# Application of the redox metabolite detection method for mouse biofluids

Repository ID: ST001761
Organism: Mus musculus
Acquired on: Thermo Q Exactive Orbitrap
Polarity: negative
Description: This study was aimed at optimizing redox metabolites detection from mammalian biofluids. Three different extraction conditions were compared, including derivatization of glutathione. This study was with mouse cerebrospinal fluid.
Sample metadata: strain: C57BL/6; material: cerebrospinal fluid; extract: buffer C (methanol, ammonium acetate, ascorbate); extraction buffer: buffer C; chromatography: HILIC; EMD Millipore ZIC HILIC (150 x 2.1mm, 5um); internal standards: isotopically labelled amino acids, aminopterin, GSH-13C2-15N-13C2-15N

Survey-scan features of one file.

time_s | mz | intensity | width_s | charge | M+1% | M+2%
466 | 103.004 | 6.6e6 | 8 | - | - | -
466 | 377.034 | 1.8e5 | 30 | - | - | -
472 | 173.009 | 1.7e6 | 38 | - | - | -
472 | 349.039 | 1.4e6 | 20 | - | - | -
474 | 335.043 | 1.0e7 | 8 | 1 | 11 | 2
474 | 334.047 | 2.3e6 | 8 | - | - | -
474 | 355.052 | 8.2e5 | 23 | 1 | 14 | -
474 | 394.965 | 7.0e5 | 3 | 1 | 15 | 9
474 | 363.038 | 6.0e5 | 18 | 1 | 15 | -
474 | 266.998 | 2.0e5 | 18 | - | - | -
474 | 163.025 | 3.4e7 | 21 | - | - | -
474 | 103.004 | 9.8e6 | 11 | - | - | -
474 | 327.057 | 9.5e5 | 14 | 1 | 12 | -
474 | 96.970 | 7.8e5 | 8 | - | - | -
474 | 208.986 | 4.1e5 | 29 | - | - | -
474 | 165.029 | 4.1e5 | 21 | - | - | -
474 | 220.983 | 3.9e5 | 21 | 1 | 8 | 37
474 | 369.014 | 2.8e5 | 13 | 1 | 10 | -
474 | 535.053 | 2.1e5 | 15 | - | - | -
475 | 167.021 | 2.1e5 | 17 | - | - | -
478 | 94.981 | 2.7e6 | 23 | - | - | -
478 | 164.028 | 1.9e6 | 21 | - | - | -
478 | 96.970 | 9.8e5 | 5 | - | - | -
478 | 136.033 | 7.2e5 | 9 | - | - | -
478 | 89.024 | 6.6e5 | 23 | - | - | -
478 | 104.007 | 2.9e5 | 21 | - | - | -
478 | 115.004 | 2.7e5 | 11 | - | - | -
478 | 163.018 | 2.2e5 | 5 | - | - | -
480 | 307.048 | 4.2e6 | 15 | 1 | 11 | -
480 | 337.058 | 2.0e5 | 14 | - | - | -
480 | 306.052 | 1.0e6 | 15 | - | - | -
483 | 165.040 | 2.0e6 | 20 | 1 | 5 | -
483 | 136.033 | 1.1e6 | 6 | - | - | -
483 | 117.019 | 3.4e5 | 68 | - | - | -
486 | 135.030 | 2.9e7 | 17 | - | - | -
486 | 279.053 | 3.9e6 | 9 | 1 | 10 | 23
486 | 129.019 | 2.2e6 | 15 | - | - | -
486 | 96.970 | 1.1e6 | 15 | - | - | -
486 | 309.046 | 1.0e6 | 9 | 1 | 12 | 3
486 | 278.057 | 9.3e5 | 8 | - | - | -
486 | 99.009 | 5.3e5 | 30 | - | - | -
486 | 98.967 | 4.6e5 | 23 | - | - | -
486 | 394.966 | 4.5e5 | 4 | 1 | 13 | 7
486 | 321.044 | 3.6e5 | 15 | - | - | -
486 | 137.034 | 3.1e5 | 17 | - | - | -
486 | 75.009 | 2.3e5 | 21 | - | - | -
487 | 115.004 | 1.1e6 | 9 | - | - | -
487 | 92.928 | 1.9e5 | 15 | - | - | -
489 | 192.989 | 2.5e5 | 17 | - | - | -
490 | 91.022 | 7.9e5 | 8 | - | - | -
492 | 87.009 | 5.3e5 | 18 | - | - | -
492 | 145.008 | 2.5e5 | 14 | - | - | -
493 | 145.014 | 4.5e7 | 20 | 1 | 6 | 1
493 | 394.965 | 7.6e6 | 3 | 1 | 15 | 8
493 | 129.019 | 2.4e6 | 8 | - | - | -
493 | 335.043 | 1.6e6 | 3 | 1 | 11 | 14
493 | 153.997 | 7.7e5 | 6 | - | - | -
493 | 306.985 | 7.0e5 | 3 | - | - | -
493 | 257.982 | 6.0e5 | 3 | - | - | -
493 | 291.036 | 5.1e5 | 14 | 1 | 11 | 4
493 | 334.047 | 4.2e5 | 3 | - | - | -
493 | 111.009 | 4.2e5 | 32 | - | - | -
493 | 180.991 | 3.6e5 | 15 | - | - | -
493 | 363.038 | 3.4e5 | 3 | 1 | 13 | -
493 | 161.009 | 3.0e5 | 57 | 1 | 7 | -
493 | 289.037 | 2.5e5 | 5 | 1 | 6 | -
493 | 197.808 | 2.4e5 | 14 | - | - | -
493 | 214.997 | 2.1e5 | 17 | - | - | -
493 | 195.811 | 1.9e5 | 6 | - | - | -
495 | 145.009 | 2.1e5 | 15 | - | - | -
496 | 91.022 | 8.5e5 | 12 | - | - | -
496 | 144.007 | 1.9e5 | 24 | - | - | -
501 | 394.965 | 9.8e5 | 3 | 1 | 16 | 6
501 | 87.009 | 4.3e5 | 11 | - | - | -
503 | 181.072 | 2.1e5 | 17 | - | - | -
507 | 394.966 | 4.1e6 | 4 | 1 | 16 | 8
507 | 174.041 | 5.2e5 | 26 | 1 | 9 | -
507 | 306.986 | 3.4e5 | 4 | - | - | -
507 | 257.981 | 2.4e5 | 5 | - | - | -
507 | 335.043 | 2.3e5 | 3 | - | - | -
509 | 129.019 | 1.9e6 | 14 | - | - | -
512 | 121.030 | 3.0e5 | 36 | - | - | -
513 | 103.004 | 3.5e5 | 18 | - | - | -
515 | 394.966 | 3.3e6 | 3 | 1 | 15 | 7
515 | 91.022 | 8.7e5 | 23 | - | - | -
515 | 111.009 | 5.7e5 | 8 | - | - | -
515 | 99.009 | 5.4e5 | 11 | - | - | -
515 | 306.986 | 2.3e5 | 3 | - | - | -
516 | 308.099 | 3.6e5 | 14 | - | - | -
519 | 89.024 | 7.1e5 | 20 | - | - | -
519 | 87.009 | 4.9e5 | 9 | - | - | -
519 | 101.024 | 4.8e5 | 23 | - | - | -
521 | 394.966 | 6.3e6 | 3 | 1 | 15 | 8
521 | 129.019 | 2.8e6 | 11 | - | - | -
521 | 226.997 | 2.5e6 | 20 | 1 | 7 | 33
521 | 135.030 | 1.6e6 | 14 | - | - | -
521 | 135.971 | 1.5e6 | 20 | - | - | -
521 | 111.009 | 5.9e5 | 9 | 1 | 7 | -
521 | 306.986 | 5.1e5 | 3 | 1 | 13 | 9
521 | 215.033 | 4.3e5 | 15 | 1 | 9 | 38
521 | 257.982 | 4.2e5 | 3 | - | - | -
521 | 142.999 | 4.1e5 | 23 | 1 | 6 | -
521 | 335.043 | 3.8e5 | 3 | 1 | 11 | -
521 | 113.024 | 2.9e5 | 12 | - | - | -
521 | 254.015 | 1.9e5 | 18 | - | - | -
524 | 165.041 | 4.5e6 | 17 | 1 | 5 | 1
524 | 439.149 | 1.4e6 | 12 | 1 | 19 | 3
524 | 219.071 | 4.7e5 | 15 | 2 | 26 | -
524 | 383.047 | 2.5e5 | 17 | - | - | -
524 | 179.056 | 2.1e5 | 26 | - | - | -
527 | 87.009 | 7.0e5 | 8 | - | - | -
528 | 394.966 | 4.6e6 | 3 | 1 | 16 | 8
528 | 306.985 | 3.8e5 | 3 | 1 | 14 | 14
528 | 257.981 | 2.5e5 | 3 | - | - | -
528 | 335.043 | 2.2e5 | 3 | 1 | 9 | -
528 | 94.981 | 3.0e6 | 20 | - | - | -
528 | 129.019 | 2.6e6 | 8 | - | - | -
528 | 119.035 | 4.1e5 | 25 | - | - | -
528 | 71.014 | 3.4e5 | 24 | - | - | -
528 | 339.057 | 2.7e5 | 5 | 1 | 12 | -
528 | 163.073 | 2.2e5 | 15 | - | - | -
528 | 341.073 | 2.1e5 | 5 | 1 | 13 | -
530 | 349.059 | 2.6e5 | 7 | 1 | 13 | -
530 | 112.988 | 2.3e5 | 44 | - | - | -
530 | 218.031 | 2.1e5 | 21 | - | - | -
530 | 363.074 | 1.9e5 | 12 | 1 | 9 | -
531 | 76.970 | 3.3e5 | 163 | - | - | -
533 | 89.024 | 8.1e5 | 51 | - | - | -
534 | 192.023 | 4.1e5 | 15 | - | - | -
534 | 372.031 | 3.4e5 | 13 | - | - | -
534 | 177.092 | 2.5e5 | 155 | - | - | -
534 | 175.044 | 2.3e5 | 4 | - | - | -
534 | 93.035 | 1.8e5 | 161 | - | - | -
536 | 394.965 | 6.5e6 | 3 | 1 | 18 | 6
536 | 375.038 | 1.4e6 | 9 | 1 | 17 | 6
536 | 197.007 | 5.3e5 | 46 | - | - | -
536 | 306.985 | 5.2e5 | 4 | - | - | -
536 | 335.043 | 4.8e5 | 4 | - | - | -
536 | 368.056 | 4.6e5 | 18 | 1 | 25 | -
536 | 347.043 | 3.0e5 | 3 | - | - | -
536 | 363.038 | 3.0e5 | 3 | - | - | -
536 | 201.021 | 2.8e5 | 9 | - | - | -
536 | 130.023 | 2.5e5 | 27 | - | - | -
536 | 278.998 | 2.3e5 | 9 | - | - | -
536 | 570.998 | 2.1e5 | 4 | - | - | -
536 | 102.020 | 1.9e5 | 18 | - | - | -
537 | 175.012 | 8.9e5 | 9 | - | - | -
537 | 385.063 | 6.7e5 | 18 | 1 | 20 | -
537 | 393.049 | 4.9e5 | 7 | 1 | 19 | -
537 | 365.037 | 3.0e5 | 18 | 1 | 21 | -
537 | 165.019 | 2.2e5 | 161 | - | - | -
539 | 359.043 | 1.7e7 | 25 | - | - | -
539 | 129.019 | 2.8e6 | 24 | - | - | -
539 | 374.042 | 1.0e6 | 31 | - | - | -
539 | 112.988 | 4.6e5 | 9 | - | - | -
539 | 265.148 | 2.6e5 | 13 | - | - | -
539 | 86.001 | 2.3e5 | 7 | - | - | -
539 | 570.046 | 1.9e5 | 9 | - | - | -
539 | 557.058 | 1.8e5 | 7 | - | - | -
540 | 175.016 | 6.2e6 | 10 | - | - | -
540 | 71.014 | 1.0e6 | 10 | - | - | -
540 | 110.025 | 2.1e5 | 25 | - | - | -
542 | 358.047 | 4.8e6 | 24 | - | - | -
542 | 360.046 | 2.9e6 | 17 | 1 | 22 | -
542 | 174.963 | 1.1e6 | 9 | - | - | -
542 | 253.002 | 9.1e5 | 22 | 1 | 1 | 1
542 | 234.992 | 4.9e5 | 9 | - | - | -
542 | 437.020 | 2.9e5 | 12 | 1 | 9 | -
542 | 441.181 | 2.6e5 | 12 | - | - | -
542 | 487.201 | 1.9e5 | 18 | 1 | 16 | -
542 | 375.015 | 1.8e5 | 7 | - | - | -
543 | 394.965 | 2.1e6 | 6 | 1 | 22 | 12
543 | 393.013 | 4.5e5 | 16 | - | - | -
543 | 501.216 | 2.4e5 | 12 | - | - | -
545 | 351.057 | 2.5e7 | 21 | 1 | 14 | -
545 | 87.009 | 6.3e6 | 4 | - | - | -
545 | 373.039 | 6.2e6 | 29 | - | - | -
545 | 174.017 | 4.5e6 | 25 | - | - | -
545 | 350.050 | 2.5e5 | 15 | - | - | -
545 | 253.217 | 2.0e5 | 4 | - | - | -
546 | 175.025 | 1.3e9 | 22 | 1 | 7 | 1
546 | 115.004 | 4.3e7 | 22 | - | - | -
546 | 85.029 | 8.1e5 | 25 | - | - | -
546 | 73.029 | 4.2e5 | 27 | - | - | -
546 | 117.008 | 3.9e5 | 16 | - | - | -
546 | 256.236 | 2.8e5 | 4 | - | - | -
547 | 101.024 | 1.3e6 | 16 | - | - | -
547 | 375.003 | 6.5e5 | 16 | - | - | -
547 | 389.014 | 4.5e5 | 19 | 1 | 6 | -
547 | 565.037 | 4.4e5 | 26 | - | - | -
547 | 233.155 | 2.4e5 | 4 | - | - | -
547 | 351.080 | 1.9e5 | 4 | - | - | -
547 | 265.148 | 1.8e5 | 4 | - | - | -
549 | 175.035 | 3.5e6 | 19 | - | - | -
549 | 394.965 | 2.0e6 | 3 | - | - | -
549 | 175.087 | 1.4e6 | 9 | - | - | -
549 | 178.032 | 1.2e6 | 22 | - | - | -
549 | 175.046 | 6.8e5 | 15 | - | - | -
549 | 76.970 | 3.0e5 | 335 | - | - | -
549 | 533.057 | 2.5e5 | 4 | - | - | -
